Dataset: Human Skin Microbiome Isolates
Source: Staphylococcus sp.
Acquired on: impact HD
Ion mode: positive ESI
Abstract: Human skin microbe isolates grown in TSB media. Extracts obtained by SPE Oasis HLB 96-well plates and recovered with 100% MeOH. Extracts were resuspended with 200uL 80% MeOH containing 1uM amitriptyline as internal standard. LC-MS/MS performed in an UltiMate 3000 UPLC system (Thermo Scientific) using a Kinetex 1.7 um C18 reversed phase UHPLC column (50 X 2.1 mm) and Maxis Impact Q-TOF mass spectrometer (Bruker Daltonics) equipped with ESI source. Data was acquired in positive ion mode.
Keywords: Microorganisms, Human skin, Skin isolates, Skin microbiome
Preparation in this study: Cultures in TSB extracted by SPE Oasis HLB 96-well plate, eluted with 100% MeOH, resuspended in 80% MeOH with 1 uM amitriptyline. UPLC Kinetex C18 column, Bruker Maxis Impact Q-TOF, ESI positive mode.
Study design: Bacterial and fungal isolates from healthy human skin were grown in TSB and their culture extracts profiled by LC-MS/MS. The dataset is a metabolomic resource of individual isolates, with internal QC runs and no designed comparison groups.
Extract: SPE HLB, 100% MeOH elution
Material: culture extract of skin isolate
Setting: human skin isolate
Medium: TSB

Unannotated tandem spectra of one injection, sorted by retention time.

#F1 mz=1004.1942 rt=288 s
{"peak_list": [[1004.195,105],[1001.679,22],[1001.507,25],[998.518,22],[978.016,25],[856.417,26],[743.336,35],[655.820,22],[644.262,44],[530.221,24],[525.158,26],[509.165,83],[482.173,31],[481.168,31],[473.191,32],[362.086,22],[346.145,36],[345.147,209],[344.147,1000],[328.122,50],[327.124,170],[326.134,37],[310.094,28],[301.098,20],[247.089,66],[247.059,27],[244.113,23],[230.058,49],[212.085,169],[212.049,29],[184.086,22],[130.975,23],[129.075,21],[120.052,50]]}

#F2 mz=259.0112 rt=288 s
{"peak_list": [[229.041,48],[223.027,46],[217.058,68],[205.021,45],[184.970,108],[166.999,380],[166.954,68],[148.987,528],[136.051,52],[130.975,1000],[112.962,108],[105.038,49],[98.944,71],[74.897,62]]}

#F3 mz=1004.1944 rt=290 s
{"peak_list": [[1004.185,80],[743.352,21],[704.433,18],[699.376,18],[644.271,72],[627.235,21],[530.217,22],[509.168,32],[362.094,46],[346.151,44],[345.150,143],[344.147,1000],[328.122,25],[327.119,133],[326.138,21],[299.136,19],[247.087,60],[230.064,22],[213.087,20],[213.030,17],[212.085,214],[211.128,18],[184.088,22],[133.035,27],[130.976,34],[120.053,27]]}

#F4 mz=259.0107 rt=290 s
{"peak_list": [[223.031,75],[185.016,64],[184.967,76],[167.000,415],[149.992,68],[148.988,699],[130.975,1000],[112.962,123],[107.017,52],[98.944,171],[98.028,49]]}

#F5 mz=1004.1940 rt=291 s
{"peak_list": [[1004.197,70],[1000.537,18],[998.514,18],[743.329,34],[644.260,61],[608.236,28],[530.213,25],[509.169,59],[473.195,24],[378.083,21],[362.092,41],[346.151,26],[345.148,138],[344.147,1000],[328.121,19],[327.120,195],[299.117,22],[247.088,89],[230.059,23],[213.085,28],[212.084,156],[150.983,26],[130.977,17],[129.076,34],[120.052,35]]}

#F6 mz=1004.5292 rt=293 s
{"peak_list": [[1004.535,50],[999.536,16],[999.185,16],[998.825,18],[998.497,12],[977.522,12],[889.816,19],[856.407,22],[756.404,12],[743.328,16],[644.264,59],[608.235,27],[511.157,14],[509.168,46],[481.172,15],[362.085,16],[345.149,142],[344.146,1000],[344.080,17],[328.121,25],[327.124,103],[326.133,14],[310.097,15],[299.132,16],[247.088,58],[225.026,16],[213.085,24],[212.086,134],[195.057,14],[189.065,16],[184.088,28],[150.981,14],[133.035,15],[120.052,21]]}

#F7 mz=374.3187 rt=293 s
{"peak_list": [[374.315,50],[315.148,34],[257.227,34],[256.223,208],[255.217,1000],[245.917,43],[223.032,125],[167.002,72],[148.987,167],[130.975,253],[112.963,39]]}

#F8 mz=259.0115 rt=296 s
{"peak_list": [[197.109,49],[167.001,305],[166.954,82],[154.050,51],[148.987,538],[131.979,52],[130.975,1000],[118.973,52],[112.962,57],[100.960,53],[98.944,60],[82.947,59]]}

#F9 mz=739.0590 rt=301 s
{"peak_list": [[712.930,40],[712.411,38],[711.413,57],[702.404,41],[699.494,40],[646.886,41],[645.012,178],[644.011,1000],[630.278,34],[582.362,34],[569.225,40],[517.196,80],[499.176,59],[458.303,103],[422.150,53],[402.164,55],[359.156,40],[358.155,88],[293.102,135],[274.122,39],[273.113,227],[265.105,73],[259.074,35],[245.116,77],[245.061,108],[244.120,39],[243.118,55],[233.146,37],[229.105,36],[202.107,35],[201.104,51],[176.013,35],[136.049,81],[120.053,47],[115.008,77],[86.063,174]]}

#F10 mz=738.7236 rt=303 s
{"peak_list": [[735.494,70],[711.412,28],[699.458,27],[647.401,35],[646.011,29],[645.011,182],[644.010,1000],[587.412,30],[565.525,29],[518.209,31],[517.195,62],[422.152,72],[402.168,70],[388.139,32],[358.152,76],[340.142,29],[294.106,34],[293.102,55],[273.112,86],[265.099,33],[264.125,28],[263.123,27],[249.109,42],[245.113,32],[245.060,64],[243.115,44],[233.145,27],[217.117,31],[201.105,42],[183.125,28],[176.013,36],[136.050,73],[129.073,41],[120.053,60],[115.008,41],[86.064,149]]}

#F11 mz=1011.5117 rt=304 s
{"peak_list": [[1011.505,755],[1009.869,66],[1006.833,39],[1006.490,59],[1006.156,52],[1005.841,57],[965.853,45],[964.556,43],[883.358,34],[856.426,43],[804.909,52],[644.270,74],[630.230,50],[609.247,90],[608.238,107],[530.226,74],[510.174,91],[509.170,267],[481.176,139],[375.194,35],[366.123,52],[364.092,55],[363.100,53],[362.091,220],[345.147,204],[344.146,1000],[344.087,125],[327.122,211],[326.139,65],[301.108,35],[248.090,35],[247.089,72],[212.084,302],[184.090,36],[120.051,95]]}

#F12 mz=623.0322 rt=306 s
{"peak_list": [[623.031,1000],[558.016,338],[541.006,90],[540.004,990],[477.986,376],[475.990,190],[457.979,73],[455.982,189],[415.967,146],[413.970,132],[393.964,221],[373.957,42],[353.947,45],[351.951,82],[331.944,121],[291.927,41],[290.915,42],[289.932,62],[269.923,41]]}

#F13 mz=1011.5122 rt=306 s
{"peak_list": [[1011.512,442],[1009.868,66],[1009.526,75],[1009.200,44],[1005.820,66],[1005.518,45],[687.327,48],[645.261,44],[644.261,81],[608.246,177],[563.223,39],[531.147,44],[510.165,68],[509.168,332],[481.176,102],[366.121,40],[363.102,68],[362.096,189],[345.152,152],[344.148,1000],[344.081,153],[327.117,200],[286.125,48],[248.088,38],[247.082,46],[229.046,53],[219.065,42],[212.085,131],[148.989,43],[120.051,86]]}

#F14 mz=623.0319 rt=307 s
{"peak_list": [[623.032,899],[558.015,327],[541.007,94],[540.004,1000],[477.985,357],[475.990,236],[457.978,65],[455.983,192],[415.966,151],[413.970,161],[411.973,39],[395.959,55],[393.963,244],[353.947,46],[351.950,97],[331.943,136],[309.941,40],[291.926,40],[290.914,45],[289.931,70],[287.935,52],[269.923,40]]}

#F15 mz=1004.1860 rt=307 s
{"peak_list": [[1004.192,50],[883.373,11],[856.418,22],[743.333,30],[645.265,27],[644.265,70],[609.237,21],[608.236,50],[530.218,21],[510.173,18],[509.168,87],[481.168,17],[362.091,42],[346.149,27],[345.149,156],[344.147,1000],[344.082,15],[328.122,23],[327.119,164],[326.135,26],[310.091,25],[301.103,20],[299.122,17],[248.092,11],[247.088,61],[230.060,21],[213.088,22],[213.064,13],[212.085,170],[184.088,15],[167.059,10],[133.034,19],[120.053,18],[70.029,15]]}

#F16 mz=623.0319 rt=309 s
{"peak_list": [[623.031,993],[558.015,362],[541.007,102],[540.004,1000],[477.985,379],[475.989,271],[457.979,85],[455.982,233],[415.966,160],[413.971,166],[393.964,230],[373.957,49],[353.947,50],[352.937,45],[351.951,89],[333.939,49],[331.944,143],[329.948,42],[311.936,41],[291.926,46],[290.915,49],[289.930,83],[287.934,46],[269.923,48]]}

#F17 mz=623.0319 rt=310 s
{"peak_list": [[623.032,918],[558.015,310],[541.005,108],[540.004,1000],[477.986,413],[475.991,234],[457.980,61],[455.981,209],[415.966,135],[413.970,146],[395.958,45],[393.964,236],[373.956,56],[353.947,44],[351.950,93],[333.939,57],[331.944,134],[329.948,43],[290.916,46],[289.930,79],[287.935,44],[269.923,45]]}

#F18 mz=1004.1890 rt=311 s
{"peak_list": [[1004.193,71],[856.428,19],[744.344,12],[743.338,21],[645.263,27],[644.262,70],[627.243,20],[609.242,14],[608.243,70],[530.220,39],[511.167,19],[509.165,88],[481.169,19],[473.195,13],[362.093,45],[346.153,20],[345.151,127],[344.146,1000],[344.085,24],[328.123,30],[327.120,166],[326.136,18],[310.093,19],[301.102,15],[299.121,30],[282.096,16],[247.088,95],[230.058,22],[213.068,13],[212.084,160],[184.088,29],[172.051,15],[133.034,18],[129.076,17],[120.052,29],[70.028,21]]}

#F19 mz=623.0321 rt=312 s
{"peak_list": [[623.031,865],[558.015,323],[541.007,112],[540.004,1000],[478.980,50],[477.986,400],[475.991,240],[457.978,54],[455.982,175],[415.966,127],[413.972,155],[393.964,234],[373.955,45],[353.946,42],[351.950,92],[333.939,41],[331.943,133],[311.936,39],[291.926,43],[290.915,45],[289.930,69],[287.935,49],[269.924,51]]}

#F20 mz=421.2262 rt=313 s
{"peak_list": [[421.224,926],[419.265,100],[419.179,452],[415.968,150],[393.958,156],[331.938,140],[321.132,815],[243.059,101],[221.037,196],[211.125,150],[206.951,125],[203.025,101],[167.001,339],[148.988,1000],[146.956,570],[130.974,935],[120.937,149],[112.962,248],[98.944,176]]}

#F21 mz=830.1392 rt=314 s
{"peak_list": [[830.138,913],[767.378,98],[766.372,122],[753.494,156],[655.421,97],[654.426,116],[651.338,209],[589.829,170],[589.330,146],[559.256,122],[558.260,244],[541.335,110],[523.284,112],[446.173,228],[445.169,689],[417.177,296],[412.283,128],[376.211,238],[347.099,203],[346.098,849],[342.195,133],[328.087,97],[318.105,85],[313.211,113],[300.087,101],[275.158,167],[258.133,136],[231.064,486],[200.122,114],[187.052,103],[147.088,146],[129.075,1000],[120.053,158],[86.064,220],[84.047,160],[72.046,96]]}

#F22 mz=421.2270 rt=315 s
{"peak_list": [[421.224,780],[419.187,142],[415.974,188],[393.958,203],[321.134,322],[287.940,145],[221.038,354],[211.122,137],[167.002,311],[148.987,977],[146.957,493],[130.975,1000],[129.073,116],[116.956,116],[112.962,342],[111.999,107],[100.962,140],[98.945,270],[84.048,100]]}

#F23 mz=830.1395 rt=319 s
{"peak_list": [[830.140,1000],[766.373,223],[654.424,152],[651.349,156],[629.291,127],[606.342,75],[589.834,164],[589.336,244],[583.388,79],[559.272,89],[558.253,313],[541.328,127],[447.173,95],[446.175,116],[445.171,916],[417.175,272],[412.282,81],[376.212,221],[347.100,164],[346.097,874],[342.195,108],[328.086,81],[313.214,97],[275.158,196],[258.132,155],[257.145,92],[231.065,425],[228.155,111],[200.120,200],[187.088,96],[187.052,106],[147.088,182],[129.075,715],[120.052,131],[86.063,267],[72.045,154]]}

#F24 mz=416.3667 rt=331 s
{"peak_list": [[416.368,105],[313.262,50],[298.270,256],[297.267,1000],[284.254,142],[283.250,675],[130.973,45]]}

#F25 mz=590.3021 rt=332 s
{"peak_list": [[590.300,15],[547.282,31],[511.340,16],[510.341,45],[313.286,21],[312.288,295],[311.284,1000],[246.065,14],[244.068,72],[169.111,17],[164.104,21],[130.976,19],[120.054,23]]}

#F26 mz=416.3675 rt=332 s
{"peak_list": [[416.366,40],[298.270,162],[297.268,1000],[284.252,192],[283.249,635],[148.990,51]]}

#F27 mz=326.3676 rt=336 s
{"peak_list": [[326.367,1000],[187.205,45],[186.202,300],[185.187,11],[184.185,28]]}

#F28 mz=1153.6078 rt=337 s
{"peak_list": [[1112.543,64],[1111.529,83],[1042.497,46],[1041.498,64],[1040.492,79],[997.061,54],[948.029,66],[947.004,54],[946.522,57],[912.399,54],[910.993,86],[846.484,52],[845.978,113],[845.474,235],[840.479,97],[831.981,79],[751.329,65],[750.332,136],[749.324,182],[728.369,53],[727.385,68],[638.286,47],[637.285,126],[636.289,275],[635.285,1000],[615.299,45],[614.289,55],[551.231,44],[500.253,131],[455.261,70],[388.169,43],[387.161,147],[302.140,44],[274.076,76],[120.052,53],[86.064,51]]}

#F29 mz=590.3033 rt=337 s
{"peak_list": [[312.288,271],[311.282,1000],[309.193,54],[244.070,111]]}

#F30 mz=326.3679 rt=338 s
{"peak_list": [[326.368,1000],[187.203,55],[186.200,230],[184.184,28],[115.026,11]]}
